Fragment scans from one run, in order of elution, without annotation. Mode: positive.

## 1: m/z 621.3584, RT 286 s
m/z|Int.
86.928|695
118.089|653
120.066|684
129.101|737
132.106|716
187.143|779
201.129|726
217.150|695
224.047|674
227.182|705
246.079|832
284.122|1000
285.179|863
317.125|726
334.206|821
340.193|748
350.182|779
426.233|695
448.160|737
457.237|684
485.226|726
494.261|674
499.263|705
505.117|758
515.765|674
571.318|684
581.323|674
615.378|769

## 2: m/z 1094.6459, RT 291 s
m/z|Int.
101.072|140
229.153|191
238.053|144
268.175|125
306.169|113
323.174|121
324.244|113
335.176|109
353.145|129
380.138|121
381.116|135
431.188|115
438.272|150
496.308|129
497.309|123
510.284|131
525.288|109
567.314|117
568.124|115
657.353|168
658.214|113
781.410|113
813.897|131
855.431|144
866.494|224
866.614|111
867.484|133
1094.646|1000

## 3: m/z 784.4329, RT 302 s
m/z|Int.
86.094|155
98.988|139
187.108|1000
188.112|179
189.127|134
200.138|136
257.113|151
263.144|129
278.109|136
288.149|367
314.158|132
365.682|132
430.713|141
437.205|179
466.184|139
470.262|322
488.348|188
555.314|139
567.763|160
586.386|141
590.185|148
603.555|139
644.587|167
649.862|136
704.338|139
716.944|144
737.437|132
768.328|153

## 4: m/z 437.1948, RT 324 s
m/z|Int.
91.057|125
97.030|153
99.046|166
107.086|153
108.010|130
110.076|137
112.091|185
119.090|150
120.080|153
121.093|162
129.101|130
136.068|132
196.117|144
200.141|144
213.161|150
227.128|141
251.156|118
252.130|118
253.116|125
258.147|121
294.945|146
303.119|200
307.294|134
335.176|121
348.194|148
362.841|132
364.304|132
437.196|1000

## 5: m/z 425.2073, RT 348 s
m/z|Int.
89.104|105
92.052|133
114.037|142
116.047|124
120.046|107
121.050|116
131.092|194
144.049|105
150.070|135
164.109|405
170.023|105
170.861|116
177.054|124
187.158|118
188.034|1000
206.046|601
214.146|111
235.096|113
240.152|104
257.151|104
297.084|159
305.137|107
350.803|105
351.135|159
352.136|104
369.140|225
405.111|105
425.207|115

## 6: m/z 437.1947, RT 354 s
m/z|Int.
84.079|86
103.054|84
107.084|98
125.059|88
140.069|95
142.944|78
155.070|112
162.055|91
170.057|90
172.038|164
175.065|113
176.116|106
195.058|81
223.960|76
229.088|98
229.956|90
243.094|122
244.133|73
244.988|78
301.171|81
303.125|91
308.228|71
309.210|128
323.003|91
420.808|88
430.140|118
435.276|88
437.195|1000

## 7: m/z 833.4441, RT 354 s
m/z|Int.
129.103|104
130.083|93
148.056|90
155.117|96
159.088|91
169.117|99
174.136|110
201.141|93
205.121|100
281.215|91
293.132|99
294.114|100
366.139|91
419.246|145
422.249|99
429.234|94
437.195|1000
438.197|684
439.201|123
456.777|94
473.267|102
488.251|91
514.231|91
525.316|97
542.318|96
543.828|94
569.798|91
830.444|93

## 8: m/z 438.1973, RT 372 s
m/z|Int.
79.056|288
103.078|170
110.075|145
119.085|135
145.046|158
156.103|132
165.040|198
169.047|155
184.073|170
196.967|191
209.034|168
209.114|130
225.119|130
228.977|150
234.140|153
237.167|155
237.826|206
240.023|142
240.149|142
246.172|168
302.964|135
303.117|237
320.091|132
338.851|165
369.272|145
376.303|158
393.020|140
438.199|1000

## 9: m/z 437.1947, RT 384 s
m/z|Int.
85.936|121
103.076|131
111.118|142
114.088|148
135.052|177
136.075|103
140.069|148
146.989|105
169.058|115
175.118|111
176.943|111
181.022|109
201.092|144
259.052|111
265.179|121
266.285|435
267.291|212
279.052|113
303.121|294
317.865|103
318.152|115
341.094|115
354.113|131
358.755|109
364.251|111
379.181|158
435.296|127
437.195|1000

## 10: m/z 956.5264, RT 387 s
m/z|Int.
104.108|97
129.105|97
184.073|142
237.106|109
315.140|102
337.269|186
340.285|158
355.251|109
434.670|104
478.289|177
479.290|116
480.301|127
483.253|383
495.163|112
518.317|225
520.341|146
521.326|172
521.345|118
522.363|111
525.306|105
542.320|1000
543.323|698
543.399|135
544.336|750
545.336|251
545.434|98
546.283|220
868.780|128

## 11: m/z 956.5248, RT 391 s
m/z|Int.
55.999|59
136.096|64
184.075|140
204.100|67
297.288|64
301.378|63
338.226|72
339.293|77
454.439|58
456.306|58
480.310|78
483.251|193
485.264|96
496.340|59
502.288|63
518.320|74
520.338|256
521.337|71
522.365|92
523.359|87
540.823|67
542.322|1000
543.325|483
544.260|67
544.337|368
545.344|138
761.413|59
863.930|59

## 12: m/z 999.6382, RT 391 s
m/z|Int.
153.980|55
184.073|330
187.158|58
243.134|54
366.143|69
368.261|53
478.296|82
480.305|76
482.329|84
496.337|162
497.342|60
503.612|52
507.249|57
518.346|68
519.340|52
520.340|1000
521.344|319
522.352|200
522.426|78
523.352|143
524.297|55
542.322|109
543.343|67
544.332|127
545.350|115
566.321|83
572.234|58
984.543|54

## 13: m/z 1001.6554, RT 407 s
m/z|Int.
104.106|117
184.075|360
185.078|109
215.133|52
216.065|49
283.127|59
339.290|270
340.289|160
419.268|49
462.298|89
480.308|375
481.309|91
482.313|65
482.362|191
496.340|445
497.344|123
498.343|57
504.336|102
507.369|54
508.370|116
518.319|104
520.338|53
522.355|1000
523.358|398
524.309|68
544.338|140
546.354|49
547.281|51

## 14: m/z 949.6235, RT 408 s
m/z|Int.
89.106|98
104.105|119
140.142|119
180.117|80
184.075|86
277.222|134
283.107|86
306.284|94
334.143|106
340.290|86
433.303|88
438.300|142
457.129|78
459.261|122
476.576|112
478.321|81
496.341|1000
496.413|116
497.345|311
504.331|94
518.327|120
522.350|145
544.340|172
545.344|88
596.276|102
616.180|148
632.221|83
731.398|95

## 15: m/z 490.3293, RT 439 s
m/z|Int.
96.079|102
98.986|114
105.076|122
110.073|116
140.083|111
147.078|103
147.123|140
163.087|103
173.025|138
176.151|111
184.073|120
194.193|113
222.224|216
239.109|113
262.187|111
291.141|111
318.314|1000
319.316|138
331.204|111
334.202|127
336.193|102
336.325|332
349.230|111
363.175|105
373.310|103
416.300|145
441.298|129
490.335|111

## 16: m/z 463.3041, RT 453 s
m/z|Int.
48.911|34
84.080|88
97.115|32
98.987|66
109.102|31
139.029|33
142.066|35
151.112|33
155.067|34
155.089|33
156.072|62
177.086|34
192.140|35
194.118|34
197.040|45
267.262|38
292.268|32
294.317|1000
295.318|174
303.207|34
312.326|404
337.161|34
363.282|35
377.195|59
392.288|82
395.807|33
448.323|163
463.303|987

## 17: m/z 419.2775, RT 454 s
m/z|Int.
81.068|65
91.051|54
95.086|117
102.044|98
111.066|72
137.097|71
155.012|81
160.037|66
184.074|78
197.113|80
204.117|82
211.149|71
215.142|90
229.008|61
230.122|57
237.088|58
246.147|78
250.146|57
259.282|64
281.248|67
306.117|87
315.160|67
329.848|64
344.244|62
345.167|101
349.204|60
416.416|90
419.278|1000

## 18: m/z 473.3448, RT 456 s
m/z|Int.
86.098|68
104.108|90
109.064|58
118.085|66
120.083|71
144.099|59
146.101|73
171.069|55
177.133|84
184.090|64
197.967|56
200.208|62
203.167|56
236.164|64
245.153|62
249.122|61
271.234|62
278.182|59
283.174|59
285.131|55
298.074|78
313.270|66
324.079|62
344.266|71
367.083|91
416.197|67
457.822|58
473.344|1000

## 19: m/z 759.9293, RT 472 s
m/z|Int.
138.055|118
184.075|1000
185.080|82
186.080|102
190.060|64
204.088|217
219.146|58
264.270|119
265.280|107
274.092|322
292.107|225
339.288|108
366.141|324
367.144|110
408.243|70
450.346|79
502.491|64
520.505|130
521.502|128
528.187|67
538.532|80
578.520|68
618.601|58
619.597|70
657.230|95
741.534|79
756.551|207
757.555|212

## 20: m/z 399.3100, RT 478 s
m/z|Int.
85.033|110
91.036|110
96.944|138
116.072|117
122.069|116
130.067|90
138.069|98
158.017|110
164.114|102
184.073|100
184.101|98
193.051|93
203.125|102
213.096|124
217.203|119
247.248|122
264.264|98
265.248|100
271.104|90
272.057|109
285.706|100
286.217|90
296.299|159
298.311|110
321.320|110
364.738|102
397.238|107
399.308|1000

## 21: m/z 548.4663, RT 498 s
m/z|Int.
102.090|168
119.085|447
120.094|220
124.998|178
132.104|153
133.063|148
136.079|168
140.069|146
164.121|205
177.099|148
184.073|175
193.194|195
219.175|936
220.179|215
250.271|165
253.138|148
270.279|1000
271.284|348
355.311|153
418.271|190
447.348|158
490.331|178
490.423|148
530.247|148
534.237|151
545.402|536
546.411|237
548.467|696

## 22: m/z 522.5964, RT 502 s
m/z|Int.
93.073|49
104.110|51
131.080|38
166.060|41
173.026|34
184.072|108
186.028|36
192.136|41
204.097|39
209.115|34
241.145|38
256.269|61
270.315|59
274.090|33
293.135|36
299.208|40
343.337|38
348.361|130
349.368|85
350.371|33
366.371|189
367.378|40
408.174|42
446.342|57
447.340|42
502.358|90
520.378|83
522.597|1000

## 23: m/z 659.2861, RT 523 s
m/z|Int.
86.096|90
93.067|149
121.069|100
138.056|90
140.031|88
177.111|87
184.073|131
205.089|84
264.273|84
267.122|229
280.265|109
284.092|93
323.185|156
326.230|85
397.196|96
431.328|87
502.502|112
503.500|143
526.177|84
527.296|213
528.176|91
582.251|94
582.326|91
586.276|88
638.309|114
639.316|164
640.305|94
659.287|1000

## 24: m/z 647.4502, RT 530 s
m/z|Int.
118.089|47
125.001|41
125.070|47
139.031|50
161.856|43
167.992|51
179.089|51
184.030|46
184.074|790
223.097|41
225.036|51
231.205|41
241.133|43
301.137|46
311.118|44
333.164|43
334.279|52
335.220|1000
335.269|135
335.948|52
336.224|194
337.223|85
360.200|54
375.213|41
404.224|51
507.411|43
638.416|47
645.395|43

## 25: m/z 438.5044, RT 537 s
m/z|Int.
85.101|89
95.086|92
98.095|93
109.064|169
115.048|112
116.074|109
124.087|106
125.134|89
132.994|92
135.086|115
138.102|135
181.055|147
184.075|106
205.195|135
209.120|191
215.263|141
217.197|93
241.905|112
243.292|114
262.226|101
264.270|155
293.169|98
305.700|98
331.297|109
333.200|95
352.160|85
366.310|106
438.502|1000

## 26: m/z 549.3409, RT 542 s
m/z|Int.
184.076|78
190.120|71
197.083|104
216.100|69
217.121|79
225.077|121
226.083|67
235.136|103
244.273|67
265.062|116
276.161|79
304.156|68
309.280|68
318.163|73
322.003|67
322.166|143
377.194|269
378.196|214
378.227|143
430.887|69
437.218|222
459.270|68
460.259|69
489.318|256
490.327|67
546.377|96
547.376|137
549.342|1000

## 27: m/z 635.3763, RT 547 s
m/z|Int.
95.088|170
107.973|185
168.172|143
181.145|160
201.126|163
203.110|145
205.084|148
211.097|158
233.078|246
251.092|268
253.100|180
263.192|183
264.271|170
269.102|198
284.154|148
307.161|165
411.127|266
463.229|190
573.411|185
575.358|291
576.357|173
577.381|273
579.298|155
632.406|524
633.267|188
633.307|150
633.420|150
635.374|1000

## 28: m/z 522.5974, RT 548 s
m/z|Int.
70.942|12
104.104|9
113.131|9
127.148|9
135.114|9
140.073|9
163.153|9
166.063|10
184.075|48
207.064|10
233.131|9
253.068|10
257.266|9
264.119|14
264.164|9
268.296|20
270.316|45
279.131|15
309.275|12
350.375|12
368.393|9
369.393|14
409.287|9
506.530|11
519.475|12
520.329|9
520.570|10
522.598|1000

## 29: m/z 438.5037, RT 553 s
m/z|Int.
101.070|56
109.050|49
109.102|51
116.067|53
127.072|70
163.155|50
167.110|50
174.149|52
209.119|71
214.260|67
221.193|65
225.053|79
225.107|55
261.251|50
262.226|60
273.150|64
305.217|56
306.166|54
307.269|79
310.238|50
325.308|99
334.213|57
335.147|60
350.368|56
421.392|78
422.388|52
436.222|69
438.503|1000

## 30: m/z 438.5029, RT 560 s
m/z|Int.
86.098|64
100.878|69
104.858|59
105.080|65
109.067|64
109.104|60
119.089|65
130.128|71
133.100|63
135.116|64
153.130|63
154.921|60
156.138|69
182.983|57
184.073|71
189.162|68
191.174|66
195.103|57
207.142|62
256.266|61
270.316|65
273.186|75
285.219|60
299.307|61
307.257|67
339.287|68
351.373|83
438.505|1000

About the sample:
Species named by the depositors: Pseudomonas aeruginosa group
MS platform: maXis
Material: sputum (uncultured)
Health: cystic fibrosis
Data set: WinCF pH Experiments
MassIVE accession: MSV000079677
